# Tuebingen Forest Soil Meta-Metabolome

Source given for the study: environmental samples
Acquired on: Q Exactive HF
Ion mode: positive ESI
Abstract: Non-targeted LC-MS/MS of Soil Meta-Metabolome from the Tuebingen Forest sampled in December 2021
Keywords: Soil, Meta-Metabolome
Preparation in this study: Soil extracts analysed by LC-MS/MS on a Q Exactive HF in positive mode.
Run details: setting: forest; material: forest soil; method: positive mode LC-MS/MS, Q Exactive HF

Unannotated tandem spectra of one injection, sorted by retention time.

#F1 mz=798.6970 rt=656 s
[
57.0705   0.17;
71.0859   0.04;
74.0970   1.00;
75.1004   0.04;
89.0600   0.02;
95.0855   0.02;
218.2304   0.03;
258.1349   0.15;
259.1366   0.03
]

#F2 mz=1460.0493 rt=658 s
[
478.2630   0.04;
584.3417   0.08;
641.3648   0.05;
769.6534   0.13;
770.6602   0.06;
870.7022   0.05;
871.7045   0.03;
1086.8269   0.10;
1087.8240   0.06;
1130.8501   0.04;
1242.9187   0.06;
1243.9180   0.05;
1286.9407   0.04;
1287.9419   0.03;
1416.0221   0.25;
1417.0262   0.21;
1418.0261   0.09;
1460.0497   1.00
]

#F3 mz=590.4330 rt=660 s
[
57.0705   0.13;
74.0970   1.00;
75.1003   0.05;
143.1180   0.04;
251.0461   0.07;
307.1089   0.07;
363.1717   0.12;
364.1768   0.03;
419.2302   0.05;
504.2711   0.02
]

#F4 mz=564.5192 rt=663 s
[
57.0706   0.13;
71.0863   0.04;
74.0970   1.00;
75.1002   0.05;
89.0599   0.03;
90.9771   0.27;
158.9639   0.22;
217.1513   0.07;
226.9512   0.26;
441.2536   0.06;
481.2844   0.14;
482.2923   0.04
]

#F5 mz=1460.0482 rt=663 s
[
411.2369   0.03;
478.2628   0.04;
584.3420   0.09;
641.3626   0.06;
769.6538   0.15;
770.6572   0.07;
870.7022   0.06;
1086.8282   0.11;
1087.8324   0.08;
1130.8542   0.04;
1242.9149   0.07;
1243.9238   0.05;
1286.9449   0.04;
1287.9443   0.03;
1416.0215   0.24;
1417.0250   0.21;
1418.0265   0.09;
1460.0494   1.00
]

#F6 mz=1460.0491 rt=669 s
[
478.2617   0.04;
538.3363   0.03;
584.3412   0.08;
641.3627   0.05;
769.6534   0.15;
770.6563   0.07;
870.7010   0.06;
1086.8269   0.11;
1087.8297   0.08;
1130.8540   0.04;
1242.9144   0.06;
1243.9231   0.05;
1286.9442   0.04;
1287.9404   0.03;
1416.0215   0.25;
1417.0249   0.20;
1418.0267   0.09;
1460.0496   1.00
]

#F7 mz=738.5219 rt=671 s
[
57.0705   0.29;
74.0970   1.00;
75.1002   0.05;
90.9769   0.05;
129.9879   0.06;
217.1796   0.11;
265.9623   0.06;
367.1080   0.11;
423.1715   0.19;
424.1766   0.06;
479.2350   0.26;
480.2389   0.10;
535.2964   0.34;
536.3001   0.15;
591.3594   0.27;
592.3625   0.12;
647.4215   0.44;
648.4249   0.25
]

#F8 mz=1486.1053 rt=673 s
[
134.0964   0.97;
135.0999   0.12;
144.1016   0.06;
162.0908   0.07;
216.9443   0.09;
216.9715   0.12;
258.1492   0.10;
303.3271   0.04;
388.2600   0.10;
389.2605   0.05;
549.4991   1.00;
550.5021   0.70;
551.5065   0.13;
662.5804   0.07;
663.5803   0.08;
936.7450   0.12;
937.7507   0.24;
938.7493   0.08
]

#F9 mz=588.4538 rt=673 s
[
57.0706   0.18;
71.0861   0.04;
74.0970   1.00;
89.0601   0.04;
95.0597   0.03;
119.1504   0.03;
216.9273   0.19;
216.9540   0.09;
291.1161   0.05;
303.3293   0.07;
347.1767   0.06;
374.2114   0.04;
403.2394   0.24;
459.3020   0.09;
460.2987   0.04;
500.3485   0.06;
515.3643   0.04;
586.1011   0.04
]

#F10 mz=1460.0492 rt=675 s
[
423.2575   0.03;
478.2624   0.04;
584.3416   0.08;
641.3630   0.05;
750.4155   0.03;
769.6539   0.13;
770.6566   0.06;
870.7010   0.05;
1086.8280   0.10;
1087.8301   0.07;
1130.8562   0.03;
1242.9178   0.06;
1243.9186   0.04;
1286.9421   0.03;
1416.0226   0.24;
1417.0249   0.19;
1418.0281   0.08;
1460.0503   1.00
]

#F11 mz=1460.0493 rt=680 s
[
478.2629   0.04;
584.3414   0.08;
641.3634   0.05;
769.6538   0.14;
770.6571   0.06;
826.6761   0.03;
870.7018   0.06;
1086.8281   0.11;
1087.8297   0.08;
1130.8533   0.04;
1242.9175   0.06;
1243.9208   0.04;
1286.9424   0.05;
1287.9448   0.03;
1416.0228   0.27;
1417.0250   0.21;
1418.0267   0.09;
1460.0500   1.00
]

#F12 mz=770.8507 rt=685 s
[
57.0706   0.11;
69.0700   0.03;
71.0496   0.03;
71.0862   0.04;
74.0971   0.40;
81.0703   0.04;
85.1012   0.04;
89.0598   0.03;
90.9771   0.74;
105.0006   0.04;
129.9876   0.04;
158.9640   0.60;
226.9514   1.00;
227.9540   0.05;
265.9633   0.03;
294.9392   0.03;
331.1931   0.03;
362.9266   0.10
]

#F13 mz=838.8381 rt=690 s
[
59.0497   0.03;
67.0548   0.03;
69.0702   0.03;
74.0970   0.46;
81.0706   0.04;
90.9771   0.51;
95.0859   0.03;
109.1012   0.03;
129.9872   0.03;
158.9641   0.50;
217.8074   0.11;
226.9514   1.00;
226.9773   0.04;
227.9539   0.05;
294.9387   0.04;
303.3271   0.03;
362.9275   0.16;
430.9130   0.06
]

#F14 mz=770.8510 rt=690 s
[
57.0705   0.11;
59.0498   0.03;
69.0706   0.04;
71.0861   0.04;
74.0970   0.31;
81.0703   0.03;
85.1015   0.03;
90.9771   0.62;
95.0854   0.03;
105.0007   0.05;
129.9876   0.02;
158.9641   0.59;
226.9513   1.00;
226.9777   0.03;
227.9542   0.06;
294.9403   0.04;
303.3341   0.03;
362.9278   0.12
]

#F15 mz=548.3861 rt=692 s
[
57.0706   0.13;
59.0498   0.03;
74.0970   1.00;
75.1002   0.04;
303.3249   0.02
]

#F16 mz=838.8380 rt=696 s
[
74.0970   0.38;
90.9771   0.50;
95.0862   0.05;
109.1013   0.03;
158.9640   0.49;
191.1798   0.03;
217.8112   0.12;
226.9250   0.03;
226.9513   1.00;
226.9777   0.03;
227.9549   0.04;
294.9380   0.06;
303.3466   0.03;
362.9260   0.19;
430.9138   0.04
]

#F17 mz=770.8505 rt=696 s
[
57.0706   0.08;
59.0498   0.02;
71.0860   0.02;
74.0970   0.29;
85.1017   0.02;
90.9771   0.65;
105.0007   0.03;
129.9879   0.03;
158.9639   0.54;
226.9513   1.00;
226.9770   0.03;
227.9549   0.03;
294.9394   0.03;
362.9266   0.09
]

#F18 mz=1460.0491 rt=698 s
[
478.2628   0.04;
584.3417   0.08;
641.3629   0.05;
769.6533   0.14;
770.6558   0.05;
826.6724   0.03;
870.6984   0.05;
1086.8286   0.11;
1087.8271   0.07;
1130.8538   0.04;
1242.9156   0.07;
1243.9139   0.05;
1286.9452   0.04;
1287.9479   0.03;
1416.0214   0.25;
1417.0240   0.20;
1418.0275   0.09;
1460.0496   1.00
]

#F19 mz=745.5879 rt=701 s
[
57.0706   0.11;
71.0860   0.04;
74.0970   0.46;
75.1002   0.02;
89.0598   0.03;
207.1379   1.00;
208.1413   0.15;
231.1741   0.02;
349.1967   0.04;
351.2138   0.15;
464.3486   0.03
]

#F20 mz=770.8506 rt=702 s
[
57.0705   0.10;
59.0498   0.04;
71.0861   0.03;
74.0970   0.31;
75.1003   0.02;
85.1014   0.03;
90.9771   0.69;
105.0008   0.04;
129.9874   0.03;
158.9641   0.65;
159.9674   0.02;
217.9158   0.08;
226.9514   1.00;
227.9553   0.04;
294.9393   0.03;
362.9268   0.09
]

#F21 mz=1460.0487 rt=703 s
[
478.2627   0.05;
584.3412   0.08;
641.3621   0.05;
769.6539   0.15;
770.6562   0.07;
826.6799   0.03;
870.7040   0.05;
871.7021   0.03;
1086.8258   0.13;
1087.8331   0.09;
1130.8518   0.03;
1242.9191   0.06;
1243.9192   0.04;
1286.9529   0.04;
1416.0223   0.23;
1417.0269   0.19;
1418.0333   0.09;
1460.0502   1.00
]

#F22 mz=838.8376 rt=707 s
[
59.0498   0.07;
69.0705   0.04;
74.0970   0.27;
81.0704   0.02;
83.0861   0.02;
90.9771   0.53;
158.9641   0.51;
226.9247   0.02;
226.9513   1.00;
227.9539   0.04;
294.9387   0.05;
362.9264   0.19;
430.9137   0.05
]

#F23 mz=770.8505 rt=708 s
[
57.0706   0.05;
59.0498   0.02;
74.0970   0.21;
90.9771   0.64;
95.0856   0.02;
105.0005   0.03;
129.9871   0.03;
158.9640   0.57;
217.7996   0.07;
226.9514   1.00;
227.9541   0.04;
294.9376   0.05;
303.3266   0.02;
362.9261   0.10
]

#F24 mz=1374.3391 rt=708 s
[
152.8101   0.06;
152.9219   0.04;
158.9643   0.04;
165.0909   0.04;
167.0564   0.03;
191.1798   0.04;
225.0433   0.03;
226.9519   0.05;
285.0113   0.06;
286.0101   0.04;
287.0073   0.03;
299.0619   0.05;
301.0606   0.05;
355.0716   0.05;
357.0669   0.04;
359.0280   0.04;
361.0271   0.06;
1374.3390   1.00
]

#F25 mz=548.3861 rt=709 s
[
57.0706   0.12;
71.0860   0.04;
74.0970   1.00;
75.1002   0.04;
282.2781   0.03;
296.2943   0.03;
298.3477   0.03;
303.3360   0.03
]

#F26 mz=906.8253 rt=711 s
[
74.0969   0.32;
90.9770   0.41;
95.0858   0.03;
109.1013   0.02;
129.9879   0.03;
158.9640   0.49;
191.1801   0.03;
226.9513   1.00;
226.9771   0.03;
227.9555   0.03;
265.9624   0.03;
294.9387   0.05;
303.3175   0.06;
362.9262   0.20;
430.9143   0.08;
537.2210   0.03;
838.6116   0.03;
839.6331   0.03
]

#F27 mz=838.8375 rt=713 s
[
59.0498   0.06;
74.0969   0.20;
90.9771   0.50;
95.0856   0.02;
129.9872   0.02;
158.9640   0.54;
226.9512   1.00;
226.9774   0.02;
227.9539   0.03;
294.9366   0.05;
362.9258   0.19;
430.9132   0.05
]

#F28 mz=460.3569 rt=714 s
[
57.0706   0.02;
74.0972   0.02;
90.9771   0.04;
158.9637   0.01;
217.8042   0.02;
262.1591   0.01;
276.1749   0.01;
290.1906   0.01;
360.2318   0.02;
361.2379   0.01;
374.2475   0.34;
375.2534   0.24;
376.2592   0.08;
377.2642   0.01;
388.2650   0.02;
389.2705   0.08;
390.2763   0.04;
460.3570   1.00
]

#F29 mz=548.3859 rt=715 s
[
57.0706   0.14;
71.0859   0.03;
74.0970   1.00;
75.1001   0.04;
218.1588   0.04;
218.1849   0.04;
282.2781   0.05;
296.2936   0.05;
298.3463   0.02;
303.3248   0.02
]

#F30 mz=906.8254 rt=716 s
[
74.0970   0.26;
81.0705   0.02;
90.9771   0.50;
95.0857   0.02;
158.9639   0.48;
191.1796   0.02;
226.9512   1.00;
226.9771   0.03;
227.9538   0.04;
265.9635   0.02;
294.9381   0.06;
303.3361   0.07;
362.9262   0.20;
430.9140   0.09;
537.2241   0.04;
631.2520   0.03;
838.6334   0.07;
839.6135   0.04
]

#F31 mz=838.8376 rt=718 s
[
59.0498   0.04;
74.0969   0.18;
83.0859   0.02;
90.9771   0.48;
95.0858   0.02;
158.9640   0.50;
226.9513   1.00;
227.9547   0.04;
294.9371   0.06;
362.9262   0.17;
430.9116   0.06
]

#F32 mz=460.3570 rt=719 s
[
57.0706   0.02;
74.0970   0.02;
90.9769   0.05;
158.9639   0.02;
262.1585   0.02;
276.1730   0.02;
360.2313   0.06;
361.2369   0.02;
362.2460   0.02;
374.2473   0.33;
375.2535   0.27;
376.2586   0.09;
388.2610   0.04;
389.2694   0.05;
390.2766   0.02;
403.2839   0.02;
404.2914   0.02;
460.3568   1.00
]

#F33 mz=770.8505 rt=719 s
[
57.0704   0.03;
74.0970   0.14;
90.9771   0.66;
158.9641   0.60;
217.7931   0.03;
226.9513   1.00;
227.9541   0.03;
294.9376   0.04;
362.9255   0.10
]

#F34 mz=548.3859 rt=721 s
[
57.0706   0.16;
71.0863   0.03;
74.0969   1.00;
75.1002   0.05;
85.1014   0.03;
95.0859   0.02;
282.2791   0.05;
296.2940   0.03;
298.3463   0.03;
310.3112   0.03
]

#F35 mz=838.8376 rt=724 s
[
74.0970   0.17;
90.9771   0.48;
158.9641   0.49;
159.9669   0.02;
226.9514   1.00;
227.9549   0.05;
294.9392   0.06;
362.9263   0.19;
430.9144   0.06
]

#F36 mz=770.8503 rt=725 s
[
74.0970   0.13;
90.9770   0.66;
158.9639   0.57;
226.9512   1.00;
227.9542   0.04;
294.9388   0.04;
362.9258   0.09
]

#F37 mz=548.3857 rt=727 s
[
57.0705   0.15;
74.0970   1.00;
75.1003   0.04;
143.1181   0.02;
282.2784   0.04;
298.3484   0.02;
475.3903   0.04
]

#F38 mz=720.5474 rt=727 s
[
57.0705   0.17;
74.0970   0.78;
75.1003   0.04;
367.1455   0.03;
403.2391   0.05;
423.2076   0.16;
424.2104   0.05;
479.2708   0.38;
480.2745   0.15;
535.3331   1.00;
536.3367   0.42;
537.3401   0.07;
591.3955   0.46;
592.3994   0.22;
593.4056   0.03;
647.4579   0.27;
648.4604   0.14;
649.4661   0.03
]

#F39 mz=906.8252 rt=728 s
[
74.0970   0.16;
90.9771   0.46;
95.0856   0.02;
129.9869   0.03;
158.9640   0.44;
226.9512   1.00;
226.9733   0.02;
227.9536   0.03;
294.9374   0.06;
303.3418   0.02;
362.9263   0.21;
430.9139   0.09
]

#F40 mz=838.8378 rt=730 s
[
74.0970   0.15;
90.9771   0.52;
129.9875   0.02;
158.9641   0.54;
226.9513   1.00;
227.9543   0.03;
228.9559   0.02;
294.9395   0.05;
362.9258   0.20;
430.9132   0.05
]

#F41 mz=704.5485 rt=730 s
[
74.0970   0.05;
81.0700   0.02;
90.9771   0.05;
95.0859   0.05;
158.9641   0.04;
164.0930   1.00;
165.0972   0.07;
226.9512   0.05;
704.5450   0.16
]

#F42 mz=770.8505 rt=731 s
[
57.0704   0.03;
74.0969   0.13;
90.9771   0.64;
158.9640   0.57;
226.9512   1.00;
227.9541   0.04;
294.9388   0.04;
303.3224   0.04;
362.9259   0.10
]

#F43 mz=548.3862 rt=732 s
[
57.0706   0.14;
71.0860   0.03;
74.0970   1.00;
75.1000   0.05;
95.0858   0.03;
129.9881   0.03;
143.1177   0.06;
218.1372   0.08;
296.2934   0.03;
298.3466   0.03;
475.3906   0.04
]

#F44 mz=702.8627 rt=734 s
[
74.0970   0.04;
89.0600   0.05;
90.9771   0.63;
95.0860   0.04;
133.0860   0.03;
158.9639   0.57;
164.0930   1.00;
165.0967   0.05;
226.9512   0.94;
227.9548   0.04;
294.9382   0.02;
362.9257   0.05
]

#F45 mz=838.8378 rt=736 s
[
74.0970   0.13;
90.9771   0.51;
129.9876   0.02;
158.9639   0.52;
226.9513   1.00;
227.9556   0.04;
294.9389   0.06;
362.9264   0.18;
430.9115   0.05
]

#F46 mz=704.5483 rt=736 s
[
74.0969   0.04;
81.0703   0.02;
90.9770   0.05;
95.0857   0.03;
158.9635   0.04;
164.0930   1.00;
165.0969   0.08;
226.9515   0.05;
704.5452   0.12
]

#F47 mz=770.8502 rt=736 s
[
57.0704   0.02;
74.0970   0.10;
90.9771   0.66;
158.9640   0.61;
226.9512   1.00;
227.9551   0.05;
294.9383   0.04;
303.3402   0.03;
362.9265   0.09
]

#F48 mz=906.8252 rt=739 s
[
69.0702   0.02;
74.0970   0.14;
90.9771   0.51;
95.0855   0.02;
126.0370   0.02;
158.9640   0.48;
226.9513   1.00;
227.9542   0.03;
294.9378   0.06;
362.9259   0.18;
430.9123   0.08
]

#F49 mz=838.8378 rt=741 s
[
74.0970   0.12;
90.9770   0.50;
158.9639   0.54;
226.9512   1.00;
227.9545   0.04;
294.9388   0.05;
362.9259   0.18;
430.9132   0.05
]

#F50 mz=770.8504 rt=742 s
[
74.0970   0.07;
90.9771   0.66;
158.9640   0.58;
159.9673   0.02;
226.9513   1.00;
227.9556   0.04;
294.9388   0.04;
303.3320   0.02;
362.9261   0.09
]

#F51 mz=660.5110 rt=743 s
[
57.0706   0.15;
74.0970   1.00;
75.1002   0.04;
184.8877   0.02;
251.0465   0.09;
303.3181   0.03;
307.1089   0.11;
363.1716   0.18;
364.1753   0.04;
419.2334   0.06
]

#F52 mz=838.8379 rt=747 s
[
74.0970   0.12;
90.9771   0.45;
158.9640   0.50;
226.9513   1.00;
227.9549   0.04;
294.9380   0.05;
362.9256   0.17;
430.9130   0.05
]

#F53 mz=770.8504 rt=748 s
[
74.0971   0.07;
90.9771   0.67;
158.9641   0.60;
226.9513   1.00;
227.9552   0.04;
294.9390   0.03;
303.3222   0.03;
362.9264   0.09
]

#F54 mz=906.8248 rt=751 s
[
74.0970   0.12;
90.9771   0.47;
158.9640   0.49;
219.2492   0.03;
226.9514   1.00;
227.9549   0.04;
294.9388   0.06;
362.9258   0.19;
430.9126   0.07
]

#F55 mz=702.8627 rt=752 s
[
74.0969   0.02;
89.0602   0.04;
90.9771   0.54;
158.9640   0.43;
164.0930   1.00;
165.0967   0.06;
226.9512   0.71;
227.9550   0.03;
362.9253   0.04
]

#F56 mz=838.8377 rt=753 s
[
74.0970   0.09;
90.9771   0.47;
158.9640   0.53;
226.9512   1.00;
227.9549   0.04;
294.9381   0.06;
303.3194   0.02;
362.9259   0.17;
430.9135   0.06
]

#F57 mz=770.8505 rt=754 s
[
74.0970   0.06;
90.9770   0.67;
158.9639   0.62;
226.9512   1.00;
227.9551   0.05;
294.9384   0.04;
303.3380   0.03;
362.9256   0.09;
430.9106   0.02
]

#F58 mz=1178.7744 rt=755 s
[
90.9771   0.28;
129.9875   0.02;
158.9640   0.39;
191.1792   0.02;
226.9512   1.00;
227.9542   0.03;
265.9626   0.02;
294.9396   0.07;
362.9259   0.28;
430.9133   0.28;
498.8979   0.05;
566.8828   0.02
]

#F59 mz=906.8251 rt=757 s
[
74.0970   0.12;
90.9771   0.47;
158.9640   0.48;
226.9512   1.00;
227.9551   0.04;
294.9379   0.06;
362.9260   0.20;
430.9124   0.08
]

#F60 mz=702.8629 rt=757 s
[
74.0969   0.02;
89.0602   0.04;
90.9771   0.57;
158.9640   0.48;
164.0930   1.00;
165.0968   0.06;
226.9512   0.74;
227.9544   0.03;
362.9257   0.04
]

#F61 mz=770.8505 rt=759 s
[
74.0969   0.05;
90.9771   0.63;
158.9640   0.58;
159.9676   0.02;
226.9513   1.00;
227.9543   0.04;
294.9378   0.03;
362.9262   0.09;
704.6180   0.03
]

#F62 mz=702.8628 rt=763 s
[
74.0970   0.02;
89.0602   0.05;
90.9770   0.62;
158.9639   0.57;
164.0930   1.00;
165.0967   0.05;
226.9512   0.87;
227.9545   0.04;
294.9385   0.02;
362.9254   0.05
]

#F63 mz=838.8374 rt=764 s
[
74.0969   0.10;
90.9770   0.50;
158.9639   0.53;
226.9511   1.00;
227.9548   0.05;
294.9375   0.05;
362.9257   0.17;
430.9122   0.05;
704.6104   0.03
]

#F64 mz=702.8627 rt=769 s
[
74.0969   0.03;
89.0601   0.05;
90.9770   0.72;
158.9639   0.63;
164.0929   0.87;
165.0970   0.05;
226.9511   1.00;
227.9548   0.05;
294.9384   0.02;
362.9258   0.06
]

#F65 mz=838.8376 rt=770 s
[
74.0970   0.10;
90.9770   0.52;
158.9639   0.53;
226.9511   1.00;
227.9540   0.04;
294.9386   0.06;
362.9258   0.19;
430.9129   0.05;
704.6138   0.03
]

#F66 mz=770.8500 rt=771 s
[
74.0970   0.05;
90.9771   0.64;
158.9639   0.59;
226.9512   1.00;
227.9547   0.05;
294.9398   0.03;
303.3251   0.02;
362.9255   0.10;
704.6141   0.07;
705.6199   0.02
]

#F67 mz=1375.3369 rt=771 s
[
152.8097   0.04;
152.8247   0.02;
152.9206   0.03;
153.0324   0.02;
153.1443   0.01;
158.9641   0.03;
167.0556   0.02;
191.1813   0.01;
226.9511   0.06;
265.9641   0.01;
285.0095   0.01;
287.0066   0.01;
299.0609   0.01;
303.3399   0.02;
361.0271   0.01;
721.0435   0.01;
949.5510   0.02;
1375.3376   1.00
]

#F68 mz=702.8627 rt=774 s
[
57.0705   0.02;
74.0970   0.06;
89.0601   0.04;
90.9771   0.68;
158.9640   0.60;
164.0930   0.69;
165.0972   0.03;
217.2493   0.04;
226.9512   1.00;
227.9550   0.05;
294.9393   0.03;
362.9261   0.05
]

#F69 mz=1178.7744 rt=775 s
[
90.9771   0.24;
158.9640   0.35;
191.1797   0.02;
226.9513   1.00;
227.9547   0.03;
294.9388   0.07;
362.9260   0.25;
430.9136   0.28;
431.9157   0.02;
498.9022   0.06;
566.8843   0.03
]

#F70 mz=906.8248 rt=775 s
[
74.0970   0.09;
90.9771   0.47;
158.9640   0.52;
226.9513   1.00;
227.9552   0.04;
294.9380   0.05;
303.3309   0.03;
362.9257   0.18;
430.9131   0.07
]

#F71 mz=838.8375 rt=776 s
[
74.0970   0.09;
90.9771   0.49;
158.9640   0.53;
226.9512   1.00;
227.9547   0.03;
294.9390   0.05;
362.9256   0.19;
430.9134   0.05
]

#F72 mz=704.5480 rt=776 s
[
74.0970   0.05;
90.9770   0.08;
129.9876   0.03;
158.9640   0.07;
164.0930   1.00;
165.0970   0.08;
226.9511   0.09;
228.9553   0.03
]

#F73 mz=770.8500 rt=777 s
[
74.0969   0.05;
90.9770   0.64;
158.9640   0.59;
226.9512   1.00;
227.9547   0.04;
294.9383   0.04;
303.3435   0.02;
362.9261   0.11;
430.9130   0.02;
704.6129   0.05;
705.6194   0.02
]

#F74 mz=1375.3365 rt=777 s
[
152.8095   0.04;
152.9207   0.03;
153.0318   0.02;
153.0452   0.01;
153.1440   0.01;
158.9640   0.03;
167.0555   0.01;
226.9511   0.06;
287.0074   0.01;
299.0626   0.02;
301.0597   0.01;
357.0660   0.01;
361.0270   0.01;
362.9277   0.01;
947.5535   0.02;
949.5549   0.02;
1360.3184   0.01;
1375.3380   1.00
]
